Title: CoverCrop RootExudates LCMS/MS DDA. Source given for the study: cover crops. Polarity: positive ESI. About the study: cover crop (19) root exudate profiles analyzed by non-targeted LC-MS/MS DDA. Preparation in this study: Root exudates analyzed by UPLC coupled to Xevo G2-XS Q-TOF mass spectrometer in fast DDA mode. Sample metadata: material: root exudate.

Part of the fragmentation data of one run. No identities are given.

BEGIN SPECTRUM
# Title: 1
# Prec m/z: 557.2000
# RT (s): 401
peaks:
195.060 / 10, 195.069 / 7,
213.077 / 9, 252.007 / 6,
253.111 / 6, 276.182 / 6,
277.118 / 6, 277.185 / 6,
281.103 / 100, 299.109 / 63,
300.124 / 12, 303.171 / 9,
367.139 / 86, 368.136 / 9,
385.151 / 89, 386.152 / 14,
413.789 / 5, 453.173 / 76,
454.174 / 12, 471.186 / 56,
472.187 / 17, 472.203 / 10
END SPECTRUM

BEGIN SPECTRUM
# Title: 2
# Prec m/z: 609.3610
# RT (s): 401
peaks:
167.030 / 14, 224.062 / 16,
265.113 / 25, 281.053 / 14,
303.160 / 33, 303.176 / 100,
309.122 / 12, 375.201 / 14,
377.123 / 11, 387.210 / 15,
393.289 / 13, 397.197 / 16,
444.189 / 11, 470.254 / 16,
477.218 / 20, 502.349 / 11,
527.079 / 11, 527.257 / 14,
527.344 / 18, 528.033 / 18,
534.170 / 13, 562.248 / 14
END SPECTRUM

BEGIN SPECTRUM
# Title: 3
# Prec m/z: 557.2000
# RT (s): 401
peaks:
120.088 / 9, 195.065 / 18,
208.082 / 6, 213.073 / 14,
265.102 / 8, 281.093 / 37,
281.105 / 48, 282.102 / 11,
282.116 / 11, 286.179 / 6,
291.160 / 6, 299.099 / 21,
299.113 / 71, 340.131 / 6,
367.137 / 100, 385.141 / 40,
385.156 / 49, 419.255 / 9,
453.174 / 69, 454.172 / 17,
471.183 / 41, 506.242 / 9
END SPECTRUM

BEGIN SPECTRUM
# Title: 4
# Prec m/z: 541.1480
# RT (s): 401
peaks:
135.078 / 12, 149.021 / 10,
202.075 / 18, 207.076 / 16,
229.048 / 100, 259.068 / 12,
265.113 / 50, 327.124 / 16,
331.113 / 19, 343.140 / 14,
375.164 / 10, 378.016 / 14,
379.232 / 11, 394.278 / 12,
395.161 / 13, 421.108 / 44,
421.126 / 31, 455.808 / 14,
477.801 / 15, 483.129 / 11,
524.171 / 26, 524.318 / 11
END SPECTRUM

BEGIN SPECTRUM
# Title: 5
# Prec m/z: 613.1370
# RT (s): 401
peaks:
149.028 / 32, 215.032 / 28,
215.051 / 50, 215.060 / 61,
215.106 / 32, 229.046 / 62,
251.092 / 100, 252.111 / 42,
319.159 / 34, 341.062 / 42,
347.173 / 41, 389.093 / 37,
399.117 / 59, 400.109 / 34,
421.117 / 38, 439.103 / 68,
440.099 / 43, 481.413 / 32,
552.805 / 38, 595.157 / 44,
595.273 / 30, 596.294 / 28
END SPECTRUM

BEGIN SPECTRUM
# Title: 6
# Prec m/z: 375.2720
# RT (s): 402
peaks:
145.111 / 19, 149.087 / 9,
193.129 / 27, 193.139 / 36,
196.061 / 9, 196.102 / 14,
203.057 / 8, 211.144 / 100,
232.153 / 8, 267.129 / 8,
275.179 / 14, 275.210 / 10,
277.149 / 8, 288.107 / 12,
289.219 / 15, 293.207 / 23,
293.219 / 87, 293.232 / 36,
294.228 / 20, 299.109 / 9,
303.266 / 17, 339.214 / 8
END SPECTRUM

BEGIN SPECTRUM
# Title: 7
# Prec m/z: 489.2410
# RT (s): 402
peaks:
197.131 / 34, 203.168 / 19,
207.071 / 32, 207.081 / 41,
229.066 / 65, 257.151 / 20,
263.091 / 39, 291.205 / 37,
325.040 / 63, 327.081 / 22,
336.166 / 26, 367.130 / 28,
401.191 / 22, 407.102 / 38,
407.113 / 100, 407.129 / 26,
407.945 / 26, 408.235 / 28,
453.221 / 19, 460.248 / 60,
471.174 / 19, 484.127 / 30
END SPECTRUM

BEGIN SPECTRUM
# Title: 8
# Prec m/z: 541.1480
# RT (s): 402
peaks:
149.020 / 19, 171.002 / 17,
197.129 / 21, 207.057 / 35,
207.068 / 25, 229.049 / 85,
229.060 / 58, 238.120 / 15,
239.069 / 21, 264.179 / 14,
266.100 / 14, 306.211 / 20,
316.218 / 15, 342.238 / 17,
356.738 / 17, 358.213 / 19,
367.112 / 15, 421.113 / 100,
496.329 / 17, 506.264 / 20,
523.258 / 17, 532.277 / 15
END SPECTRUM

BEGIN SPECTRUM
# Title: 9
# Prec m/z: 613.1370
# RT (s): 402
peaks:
144.040 / 57, 153.062 / 47,
179.033 / 53, 207.063 / 72,
207.073 / 100, 210.228 / 57,
215.081 / 53, 215.091 / 77,
227.103 / 47, 229.045 / 43,
295.128 / 64, 399.107 / 82,
407.123 / 50, 415.325 / 45,
423.210 / 48, 447.125 / 61,
449.457 / 69, 509.115 / 45,
555.117 / 46, 555.132 / 62,
570.166 / 44, 571.298 / 50
END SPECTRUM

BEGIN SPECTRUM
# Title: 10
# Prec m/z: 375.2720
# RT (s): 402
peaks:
62.985 / 9, 114.090 / 7,
117.078 / 8, 133.091 / 12,
173.056 / 7, 179.108 / 14,
187.096 / 12, 193.135 / 61,
202.036 / 10, 203.057 / 7,
207.100 / 9, 207.107 / 7,
211.146 / 32, 212.156 / 8,
271.173 / 13, 275.205 / 13,
293.226 / 100, 294.223 / 9,
294.240 / 13, 330.298 / 9,
332.221 / 9, 335.176 / 9
END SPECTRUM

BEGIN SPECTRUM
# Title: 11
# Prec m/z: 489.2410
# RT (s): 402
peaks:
131.092 / 18, 207.068 / 31,
209.085 / 22, 225.114 / 18,
229.062 / 25, 229.078 / 25,
242.958 / 42, 261.139 / 30,
262.142 / 18, 305.071 / 22,
325.036 / 21, 335.173 / 17,
366.123 / 19, 391.188 / 22,
403.109 / 21, 405.199 / 24,
407.108 / 100, 408.116 / 46,
409.218 / 17, 413.863 / 19,
427.177 / 17, 460.245 / 21
END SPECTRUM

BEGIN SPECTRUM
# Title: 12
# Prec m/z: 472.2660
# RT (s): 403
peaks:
112.116 / 10, 124.077 / 45,
125.058 / 12, 138.092 / 92,
139.097 / 12, 142.090 / 11,
143.095 / 12, 156.105 / 41,
213.110 / 9, 213.120 / 17,
224.166 / 100, 225.166 / 11,
226.152 / 11, 231.124 / 14,
238.177 / 24, 238.186 / 30,
239.197 / 10, 242.174 / 10,
298.201 / 15, 375.113 / 13,
454.271 / 14, 472.260 / 17
END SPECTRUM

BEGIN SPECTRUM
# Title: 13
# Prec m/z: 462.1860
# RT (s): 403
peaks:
98.026 / 41, 149.023 / 58,
149.033 / 48, 170.120 / 27,
180.103 / 47, 189.055 / 46,
203.155 / 34, 207.066 / 61,
247.103 / 79, 248.057 / 35,
256.165 / 26, 265.116 / 19,
289.060 / 22, 290.215 / 31,
291.219 / 25, 363.223 / 21,
364.263 / 24, 381.144 / 20,
390.252 / 44, 401.090 / 20,
443.853 / 17, 462.179 / 100
END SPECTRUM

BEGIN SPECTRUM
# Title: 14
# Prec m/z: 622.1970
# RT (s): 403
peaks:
149.026 / 12, 150.027 / 3,
157.054 / 23, 158.054 / 4,
167.029 / 4, 207.065 / 100,
208.061 / 4, 208.069 / 7,
208.078 / 8, 265.109 / 84,
266.114 / 14, 301.200 / 3,
345.104 / 4, 401.223 / 4,
407.122 / 4, 437.039 / 8,
504.232 / 4, 569.255 / 4,
587.172 / 5, 588.193 / 13,
605.307 / 4, 622.193 / 8
END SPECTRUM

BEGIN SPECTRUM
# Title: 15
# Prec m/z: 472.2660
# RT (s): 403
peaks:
95.084 / 7, 96.087 / 8,
99.089 / 7, 124.076 / 38,
125.058 / 21, 138.093 / 81,
138.136 / 8, 139.093 / 8,
142.086 / 10, 149.029 / 13,
152.108 / 8, 156.099 / 15,
156.109 / 24, 213.115 / 16,
224.168 / 100, 238.182 / 54,
256.201 / 13, 273.132 / 11,
298.200 / 12, 431.248 / 7,
454.273 / 11, 472.271 / 11
END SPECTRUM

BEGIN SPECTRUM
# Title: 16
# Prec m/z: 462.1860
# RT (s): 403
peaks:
98.024 / 54, 100.041 / 30,
121.115 / 33, 140.089 / 26,
149.025 / 40, 189.057 / 100,
207.055 / 35, 207.066 / 88,
208.077 / 24, 238.148 / 43,
247.062 / 77, 248.059 / 58,
248.102 / 43, 249.064 / 24,
290.215 / 79, 390.259 / 53,
405.032 / 30, 416.250 / 45,
423.096 / 29, 445.171 / 24,
445.254 / 30, 462.187 / 59
END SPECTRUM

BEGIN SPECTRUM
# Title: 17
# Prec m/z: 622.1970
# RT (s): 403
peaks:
149.023 / 17, 149.035 / 3,
157.049 / 11, 162.082 / 3,
207.066 / 100, 208.075 / 8,
247.092 / 3, 263.770 / 4,
265.108 / 53, 266.114 / 16,
317.171 / 3, 359.222 / 3,
363.105 / 4, 381.112 / 3,
381.127 / 7, 413.124 / 10,
421.145 / 3, 425.139 / 3,
449.744 / 4, 587.167 / 4,
587.190 / 10, 588.203 / 3
END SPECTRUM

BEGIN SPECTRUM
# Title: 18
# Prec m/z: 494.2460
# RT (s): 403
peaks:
149.024 / 34, 207.062 / 17,
231.019 / 10, 231.085 / 9,
250.138 / 14, 251.088 / 10,
264.161 / 9, 265.092 / 10,
265.102 / 13, 266.117 / 15,
278.178 / 18, 292.179 / 8,
292.194 / 23, 296.174 / 8,
320.184 / 10, 395.174 / 24,
412.253 / 15, 414.227 / 10,
414.956 / 9, 453.120 / 100,
453.163 / 9, 454.114 / 18
END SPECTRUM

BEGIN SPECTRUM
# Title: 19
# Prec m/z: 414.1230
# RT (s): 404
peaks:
149.023 / 43, 150.031 / 12,
171.007 / 32, 174.090 / 9,
183.131 / 9, 207.066 / 64,
229.052 / 100, 230.054 / 10,
247.100 / 9, 281.060 / 9,
305.175 / 15, 305.830 / 16,
315.149 / 24, 324.202 / 10,
356.087 / 12, 373.135 / 17,
374.145 / 12, 374.222 / 10,
379.350 / 18, 393.202 / 12,
397.216 / 12, 397.300 / 16
END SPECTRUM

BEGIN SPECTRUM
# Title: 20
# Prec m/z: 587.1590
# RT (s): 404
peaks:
89.059 / 14, 149.025 / 43,
157.057 / 32, 175.121 / 13,
189.054 / 13, 190.063 / 10,
207.066 / 100, 208.073 / 14,
247.095 / 19, 273.122 / 11,
277.071 / 23, 287.174 / 79,
287.188 / 14, 288.189 / 10,
322.143 / 10, 323.136 / 25,
323.152 / 12, 413.130 / 21,
421.148 / 16, 445.165 / 19,
519.134 / 19, 532.842 / 9
END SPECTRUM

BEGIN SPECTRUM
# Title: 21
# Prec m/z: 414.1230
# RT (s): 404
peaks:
95.095 / 16, 99.029 / 10,
100.111 / 11, 149.028 / 26,
171.006 / 39, 171.015 / 25,
173.128 / 11, 185.107 / 10,
194.123 / 11, 207.064 / 23,
207.076 / 13, 208.071 / 11,
210.093 / 10, 229.051 / 100,
248.094 / 12, 281.052 / 10,
298.043 / 20, 315.151 / 41,
327.249 / 31, 373.146 / 15,
374.166 / 11, 397.284 / 16
END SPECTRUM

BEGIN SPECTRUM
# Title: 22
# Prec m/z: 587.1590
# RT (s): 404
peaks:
59.056 / 10, 133.092 / 13,
149.023 / 53, 189.054 / 31,
207.067 / 100, 208.069 / 20,
209.124 / 14, 221.142 / 10,
247.100 / 12, 277.078 / 14,
287.173 / 95, 287.185 / 34,
288.178 / 25, 323.131 / 51,
335.126 / 23, 355.084 / 20,
365.134 / 9, 516.209 / 10,
529.176 / 9, 531.158 / 9,
541.289 / 9, 570.396 / 11
END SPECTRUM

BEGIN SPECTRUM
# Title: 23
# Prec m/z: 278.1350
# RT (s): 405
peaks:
105.038 / 4, 150.092 / 43,
159.049 / 3, 173.054 / 6,
178.087 / 2, 201.047 / 100,
232.172 / 7, 260.157 / 4,
260.167 / 4, 260.177 / 4
END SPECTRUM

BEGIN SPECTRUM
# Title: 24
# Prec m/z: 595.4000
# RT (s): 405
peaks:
287.173 / 10, 331.236 / 100,
332.239 / 13
END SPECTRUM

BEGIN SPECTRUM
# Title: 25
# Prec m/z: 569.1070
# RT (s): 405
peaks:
149.020 / 6, 149.033 / 9,
179.039 / 3, 207.068 / 35,
229.049 / 100, 230.046 / 7,
287.171 / 14, 305.144 / 4,
305.165 / 10, 355.085 / 16,
369.190 / 4, 395.081 / 6,
403.108 / 6, 409.184 / 4,
413.121 / 19, 413.137 / 16,
435.092 / 4, 435.103 / 10,
435.117 / 7, 453.105 / 7,
453.123 / 7, 488.337 / 4
END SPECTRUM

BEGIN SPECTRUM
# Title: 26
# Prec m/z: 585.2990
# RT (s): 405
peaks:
207.068 / 3, 287.174 / 100,
288.178 / 11, 321.134 / 43,
322.141 / 5
END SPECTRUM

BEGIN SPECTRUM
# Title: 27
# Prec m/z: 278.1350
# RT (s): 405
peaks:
77.036 / 2, 105.036 / 6,
150.092 / 23, 159.040 / 3,
159.048 / 3, 178.087 / 2,
201.047 / 100, 260.168 / 4
END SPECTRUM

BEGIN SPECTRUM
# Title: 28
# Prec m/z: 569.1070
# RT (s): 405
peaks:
149.022 / 15, 149.031 / 9,
171.010 / 10, 192.086 / 7,
207.061 / 12, 207.071 / 48,
229.047 / 100, 229.064 / 17,
230.056 / 10, 287.160 / 8,
287.174 / 18, 304.157 / 7,
305.174 / 9, 345.065 / 7,
355.079 / 9, 355.095 / 8,
356.205 / 12, 381.157 / 8,
413.124 / 48, 435.100 / 17,
453.118 / 17, 523.112 / 8
END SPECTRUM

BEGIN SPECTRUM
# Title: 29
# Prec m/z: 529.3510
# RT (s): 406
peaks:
101.036 / 2, 149.020 / 2,
183.108 / 5, 183.116 / 10,
265.116 / 4, 265.192 / 100,
266.191 / 5, 267.214 / 2,
287.176 / 3, 349.142 / 2,
405.236 / 3, 488.244 / 4,
512.324 / 3, 529.345 / 5
END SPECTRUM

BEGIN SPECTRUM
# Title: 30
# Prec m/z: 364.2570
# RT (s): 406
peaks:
100.116 / 13, 101.032 / 18,
101.039 / 15, 101.114 / 12,
116.071 / 13, 121.107 / 16,
131.098 / 21, 141.132 / 13,
149.019 / 13, 157.061 / 15,
205.103 / 14, 215.974 / 20,
216.141 / 13, 260.119 / 12,
265.110 / 12, 265.194 / 28,
266.142 / 13, 285.156 / 13,
323.134 / 100, 323.156 / 19,
324.139 / 29, 347.173 / 15
END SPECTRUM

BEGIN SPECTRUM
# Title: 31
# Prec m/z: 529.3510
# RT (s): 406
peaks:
126.135 / 7, 149.027 / 16,
152.112 / 7, 157.050 / 12,
171.107 / 7, 183.108 / 17,
183.126 / 8, 207.066 / 14,
229.083 / 17, 249.115 / 8,
265.111 / 12, 265.189 / 100,
265.203 / 52, 266.178 / 9,
266.197 / 15, 381.242 / 13,
382.147 / 9, 413.063 / 11,
423.131 / 7, 469.257 / 10,
495.297 / 8, 512.319 / 12
END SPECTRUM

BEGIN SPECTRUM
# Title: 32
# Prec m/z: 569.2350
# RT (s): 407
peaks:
81.075 / 8, 149.024 / 9,
207.064 / 12, 229.045 / 15,
263.040 / 16, 265.117 / 9,
287.177 / 100, 288.189 / 8,
289.834 / 8, 306.205 / 12,
330.167 / 8, 381.166 / 21,
413.116 / 9, 423.197 / 23,
424.207 / 9, 429.014 / 18,
435.113 / 9, 492.790 / 8,
511.142 / 21, 511.178 / 10,
517.605 / 9, 529.138 / 19
END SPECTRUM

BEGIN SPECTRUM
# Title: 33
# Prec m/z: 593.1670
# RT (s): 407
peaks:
147.121 / 13, 171.019 / 16,
207.078 / 12, 229.049 / 28,
229.070 / 16, 230.056 / 15,
266.110 / 19, 269.095 / 15,
269.111 / 13, 284.126 / 13,
287.168 / 49, 287.181 / 38,
365.114 / 15, 365.138 / 11,
372.950 / 12, 382.223 / 16,
422.337 / 12, 435.128 / 100,
436.126 / 20, 492.718 / 23,
515.801 / 14, 557.262 / 15
END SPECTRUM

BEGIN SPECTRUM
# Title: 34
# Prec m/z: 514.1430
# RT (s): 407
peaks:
149.020 / 15, 149.027 / 25,
150.034 / 13, 155.114 / 19,
207.064 / 33, 208.071 / 33,
215.089 / 13, 227.196 / 18,
247.057 / 15, 265.097 / 28,
265.111 / 34, 266.111 / 100,
267.112 / 47, 267.123 / 22,
268.115 / 74, 278.222 / 10,
288.089 / 13, 324.145 / 12,
333.189 / 11, 484.200 / 11,
497.273 / 12, 505.285 / 21
END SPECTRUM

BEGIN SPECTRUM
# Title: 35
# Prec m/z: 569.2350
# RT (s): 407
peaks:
128.111 / 11, 177.106 / 15,
179.039 / 15, 197.076 / 11,
207.066 / 30, 215.188 / 11,
229.049 / 12, 265.102 / 20,
265.113 / 14, 287.176 / 100,
306.207 / 16, 337.167 / 13,
355.654 / 17, 381.149 / 17,
400.094 / 17, 423.198 / 11,
423.212 / 13, 511.151 / 14,
511.170 / 45, 512.160 / 17,
529.141 / 12, 529.275 / 11
END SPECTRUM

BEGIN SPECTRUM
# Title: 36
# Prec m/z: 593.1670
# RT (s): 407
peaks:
149.027 / 17, 189.065 / 19,
215.093 / 35, 229.055 / 36,
229.069 / 27, 230.075 / 26,
269.119 / 34, 274.100 / 16,
309.136 / 18, 350.175 / 23,
365.124 / 36, 387.101 / 32,
387.114 / 52, 435.133 / 100,
435.237 / 19, 445.205 / 18,
477.667 / 16, 488.197 / 54,
514.272 / 22, 552.103 / 16,
553.102 / 17, 571.308 / 20
END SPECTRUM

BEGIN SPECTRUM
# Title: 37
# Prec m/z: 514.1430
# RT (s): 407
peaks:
149.025 / 21, 150.025 / 40,
151.025 / 17, 207.061 / 23,
207.071 / 40, 208.059 / 21,
208.067 / 54, 215.077 / 18,
232.023 / 14, 249.061 / 27,
265.101 / 45, 265.113 / 67,
266.107 / 100, 266.118 / 73,
267.116 / 72, 268.120 / 60,
287.089 / 20, 288.096 / 20,
297.018 / 14, 376.250 / 15,
456.123 / 19, 461.276 / 18
END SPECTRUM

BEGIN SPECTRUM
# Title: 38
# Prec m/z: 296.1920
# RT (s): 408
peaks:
58.064 / 12, 83.091 / 13,
91.055 / 27, 95.091 / 19,
100.112 / 33, 100.117 / 39,
105.072 / 10, 113.068 / 12,
117.070 / 13, 117.079 / 10,
133.101 / 100, 133.107 / 47,
134.104 / 10, 143.094 / 11,
149.026 / 9, 151.116 / 37,
161.098 / 35, 179.105 / 13,
190.965 / 9, 197.118 / 17,
204.987 / 14, 215.082 / 9
END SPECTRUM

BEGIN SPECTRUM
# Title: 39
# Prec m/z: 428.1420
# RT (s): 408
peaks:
125.096 / 7, 132.014 / 7,
149.021 / 41, 149.031 / 38,
171.006 / 19, 201.009 / 10,
207.067 / 67, 208.059 / 7,
208.073 / 10, 222.115 / 11,
227.131 / 7, 229.045 / 100,
229.058 / 72, 258.175 / 10,
286.041 / 7, 302.229 / 11,
307.153 / 7, 326.269 / 7,
329.184 / 8, 341.198 / 7,
387.144 / 10, 388.194 / 11
END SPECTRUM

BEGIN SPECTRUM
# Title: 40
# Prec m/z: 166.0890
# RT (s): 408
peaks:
67.933 / 5, 77.044 / 17,
83.050 / 16, 83.055 / 5,
84.959 / 100, 108.990 / 5,
124.087 / 5, 125.025 / 5,
140.044 / 7, 154.073 / 10
END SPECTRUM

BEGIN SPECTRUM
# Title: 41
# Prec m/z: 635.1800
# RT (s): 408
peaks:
97.105 / 29, 207.075 / 43,
229.046 / 37, 247.099 / 34,
254.067 / 30, 265.110 / 92,
325.174 / 28, 395.236 / 33,
399.249 / 40, 401.257 / 35,
403.095 / 30, 421.112 / 100,
421.129 / 56, 422.112 / 28,
422.129 / 38, 451.226 / 45,
461.140 / 60, 462.142 / 31,
532.222 / 39, 544.752 / 28,
552.228 / 30, 618.173 / 53
END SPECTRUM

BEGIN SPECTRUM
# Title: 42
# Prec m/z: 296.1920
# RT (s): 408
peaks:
79.057 / 18, 83.086 / 17,
91.057 / 39, 100.112 / 47,
100.119 / 28, 105.074 / 18,
105.081 / 18, 107.090 / 21,
109.099 / 15, 112.024 / 15,
119.091 / 15, 128.059 / 15,
133.097 / 83, 133.105 / 100,
134.108 / 13, 151.117 / 62,
161.097 / 31, 170.150 / 18,
170.158 / 25, 178.128 / 42,
197.118 / 27, 197.128 / 36
END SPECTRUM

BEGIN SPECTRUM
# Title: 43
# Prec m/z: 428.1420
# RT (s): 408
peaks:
97.108 / 11, 121.100 / 13,
125.096 / 10, 133.064 / 10,
147.004 / 9, 149.022 / 83,
150.026 / 9, 171.006 / 22,
205.053 / 17, 207.069 / 67,
223.123 / 10, 229.047 / 100,
229.071 / 21, 230.049 / 10,
248.117 / 11, 265.112 / 11,
330.323 / 12, 338.101 / 9,
347.131 / 12, 363.356 / 22,
386.234 / 10, 387.161 / 11
END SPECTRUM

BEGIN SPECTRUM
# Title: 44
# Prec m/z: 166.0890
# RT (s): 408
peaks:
84.962 / 100, 91.067 / 8,
106.019 / 6, 106.997 / 4,
107.054 / 8, 108.093 / 14,
121.093 / 6, 124.085 / 5,
126.041 / 4, 152.074 / 4
END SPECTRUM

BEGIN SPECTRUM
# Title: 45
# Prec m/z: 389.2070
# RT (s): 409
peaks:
55.056 / 53, 95.055 / 92,
100.111 / 51, 105.030 / 93,
143.089 / 46, 145.102 / 53,
146.067 / 100, 153.982 / 46,
157.054 / 43, 158.124 / 50,
163.030 / 69, 163.079 / 57,
181.093 / 43, 197.129 / 54,
218.154 / 53, 229.091 / 49,
247.165 / 44, 271.112 / 65,
273.078 / 63, 287.986 / 50,
305.164 / 44, 349.246 / 63
END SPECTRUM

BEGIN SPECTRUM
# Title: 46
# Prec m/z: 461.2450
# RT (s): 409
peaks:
85.034 / 23, 115.067 / 15,
141.060 / 15, 149.017 / 17,
157.053 / 17, 157.063 / 16,
207.099 / 16, 208.085 / 21,
247.062 / 25, 247.094 / 50,
247.111 / 82, 248.100 / 17,
250.089 / 15, 253.203 / 22,
265.111 / 69, 318.141 / 18,
364.165 / 16, 364.192 / 34,
390.266 / 16, 425.276 / 18,
443.212 / 16, 461.243 / 100
END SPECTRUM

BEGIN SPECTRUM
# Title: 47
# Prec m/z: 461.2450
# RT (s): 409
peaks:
105.035 / 52, 112.091 / 64,
137.097 / 62, 189.058 / 90,
207.068 / 79, 230.127 / 55,
234.059 / 67, 235.056 / 80,
247.087 / 61, 247.114 / 83,
266.114 / 59, 273.195 / 47,
283.144 / 91, 305.167 / 65,
306.163 / 47, 319.173 / 74,
357.098 / 65, 362.194 / 68,
395.107 / 100, 402.749 / 56,
444.310 / 56, 445.239 / 53
END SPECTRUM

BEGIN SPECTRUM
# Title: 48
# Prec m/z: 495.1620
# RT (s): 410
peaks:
82.077 / 14, 149.022 / 100,
149.029 / 31, 206.106 / 15,
207.070 / 73, 208.070 / 13,
208.077 / 26, 231.081 / 10,
231.092 / 16, 240.129 / 11,
250.147 / 14, 265.104 / 57,
265.116 / 88, 266.116 / 15,
270.117 / 15, 271.111 / 14,
289.131 / 12, 290.210 / 9,
345.156 / 13, 429.804 / 10,
434.248 / 24, 437.141 / 12
END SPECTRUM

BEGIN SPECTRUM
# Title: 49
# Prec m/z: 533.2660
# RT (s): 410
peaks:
149.029 / 100, 177.066 / 25,
207.061 / 15, 207.076 / 14,
208.060 / 17, 233.123 / 20,
265.104 / 46, 265.122 / 17,
271.124 / 30, 279.124 / 18,
293.147 / 16, 319.090 / 16,
362.194 / 17, 371.167 / 15,
388.179 / 20, 459.299 / 20,
498.311 / 16, 504.284 / 15,
504.779 / 33, 524.299 / 30,
524.783 / 16, 525.279 / 19
END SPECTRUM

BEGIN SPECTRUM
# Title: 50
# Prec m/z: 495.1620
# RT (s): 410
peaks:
135.052 / 10, 141.034 / 9,
149.028 / 33, 189.059 / 21,
207.067 / 100, 207.078 / 21,
213.072 / 9, 231.092 / 10,
265.101 / 56, 265.111 / 67,
267.119 / 9, 289.128 / 44,
295.974 / 26, 299.116 / 9,
372.232 / 12, 395.125 / 8,
396.180 / 13, 437.146 / 18,
439.253 / 8, 454.114 / 14,
472.768 / 16, 478.330 / 15
END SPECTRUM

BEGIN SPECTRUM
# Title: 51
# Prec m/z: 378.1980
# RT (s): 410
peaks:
103.058 / 48, 135.077 / 36,
149.026 / 100, 157.022 / 40,
183.002 / 60, 195.120 / 81,
197.059 / 88, 204.146 / 36,
213.002 / 38, 217.116 / 36,
238.220 / 86, 239.219 / 76,
239.229 / 56, 247.047 / 41,
296.160 / 96, 320.104 / 51,
337.123 / 50, 337.219 / 45,
338.165 / 53, 361.107 / 41,
361.164 / 45, 361.217 / 37
END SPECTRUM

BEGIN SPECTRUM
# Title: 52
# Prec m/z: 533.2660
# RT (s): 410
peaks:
134.993 / 23, 149.023 / 50,
159.065 / 22, 207.062 / 39,
207.071 / 100, 237.166 / 15,
265.106 / 41, 265.124 / 46,
266.113 / 15, 289.177 / 18,
291.115 / 19, 321.989 / 17,
328.229 / 18, 350.229 / 18,
363.104 / 16, 391.688 / 25,
402.262 / 22, 443.340 / 22,
504.765 / 28, 512.282 / 17,
524.294 / 16, 525.287 / 16
END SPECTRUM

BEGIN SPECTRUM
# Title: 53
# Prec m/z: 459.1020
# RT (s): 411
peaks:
189.054 / 11, 192.113 / 7,
204.048 / 6, 205.040 / 10,
205.047 / 16, 205.059 / 22,
213.102 / 9, 237.067 / 7,
263.091 / 100, 264.095 / 11,
265.103 / 6, 288.118 / 7,
303.156 / 9, 319.123 / 37,
335.112 / 13, 336.101 / 11,
336.113 / 8, 337.111 / 7,
343.653 / 8, 387.244 / 7,
419.173 / 6, 419.206 / 6
END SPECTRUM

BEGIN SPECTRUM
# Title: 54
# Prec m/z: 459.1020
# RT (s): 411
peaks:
129.099 / 4, 133.099 / 5,
149.027 / 6, 189.062 / 4,
205.041 / 12, 205.051 / 34,
207.069 / 7, 215.104 / 6,
237.079 / 19, 245.141 / 6,
263.093 / 100, 264.090 / 12,
264.099 / 10, 265.112 / 5,
289.167 / 5, 311.180 / 4,
319.120 / 11, 336.101 / 5,
373.099 / 6, 378.159 / 6,
419.252 / 6, 441.340 / 4
END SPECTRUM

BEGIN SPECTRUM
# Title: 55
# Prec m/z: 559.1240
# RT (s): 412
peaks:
81.073 / 8, 149.020 / 8,
149.027 / 11, 149.039 / 12,
179.031 / 44, 207.058 / 10,
207.066 / 11, 208.060 / 7,
215.089 / 13, 229.047 / 100,
230.054 / 17, 237.072 / 12,
250.208 / 7, 265.108 / 10,
298.141 / 13, 345.061 / 29,
363.111 / 41, 364.111 / 7,
385.090 / 17, 440.222 / 8,
467.147 / 7, 486.265 / 11
END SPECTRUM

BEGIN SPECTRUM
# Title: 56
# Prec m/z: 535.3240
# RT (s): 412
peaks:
81.072 / 51, 149.024 / 100,
150.037 / 65, 194.128 / 45,
207.064 / 59, 207.074 / 84,
229.049 / 100, 239.149 / 55,
247.060 / 40, 274.183 / 49,
293.723 / 55, 305.098 / 60,
330.098 / 51, 374.232 / 69,
407.224 / 48, 409.193 / 55,
418.189 / 55, 432.207 / 45,
453.121 / 52, 455.104 / 55,
517.298 / 43, 527.330 / 73
END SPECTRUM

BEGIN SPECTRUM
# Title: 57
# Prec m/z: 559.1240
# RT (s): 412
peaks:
157.047 / 18, 166.088 / 8,
179.027 / 18, 179.042 / 8,
207.071 / 38, 213.119 / 8,
215.096 / 41, 229.046 / 100,
229.059 / 21, 230.051 / 11,
232.177 / 8, 266.130 / 9,
306.087 / 11, 335.221 / 9,
345.061 / 68, 363.100 / 26,
364.122 / 20, 385.089 / 17,
393.193 / 8, 443.142 / 8,
471.114 / 8, 486.277 / 9
END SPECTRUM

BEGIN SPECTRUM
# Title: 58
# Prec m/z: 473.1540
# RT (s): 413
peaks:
149.022 / 7, 189.055 / 4,
207.065 / 18, 207.074 / 10,
249.111 / 22, 250.118 / 4,
265.107 / 100, 266.112 / 10
END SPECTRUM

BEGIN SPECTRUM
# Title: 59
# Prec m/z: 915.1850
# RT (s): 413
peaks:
207.068 / 2, 265.114 / 2,
368.962 / 3, 413.126 / 23,
414.131 / 4, 427.012 / 12,
427.025 / 11, 484.042 / 5,
484.063 / 3, 485.054 / 100,
485.092 / 3, 486.060 / 15,
487.042 / 4, 487.069 / 3,
512.159 / 3, 838.122 / 5,
839.123 / 24, 840.133 / 8,
897.168 / 54, 898.173 / 32,
915.185 / 34
END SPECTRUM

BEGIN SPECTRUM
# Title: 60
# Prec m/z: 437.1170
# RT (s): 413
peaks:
111.045 / 5, 149.023 / 50,
149.030 / 16, 150.025 / 5,
155.032 / 37, 155.039 / 12,
205.053 / 6, 207.066 / 100,
208.068 / 9, 208.076 / 10,
208.087 / 6, 213.075 / 56,
214.079 / 5, 231.087 / 14,
237.120 / 7, 247.109 / 5,
265.111 / 43, 271.118 / 65,
272.119 / 6, 375.240 / 5,
379.102 / 46, 380.103 / 8
END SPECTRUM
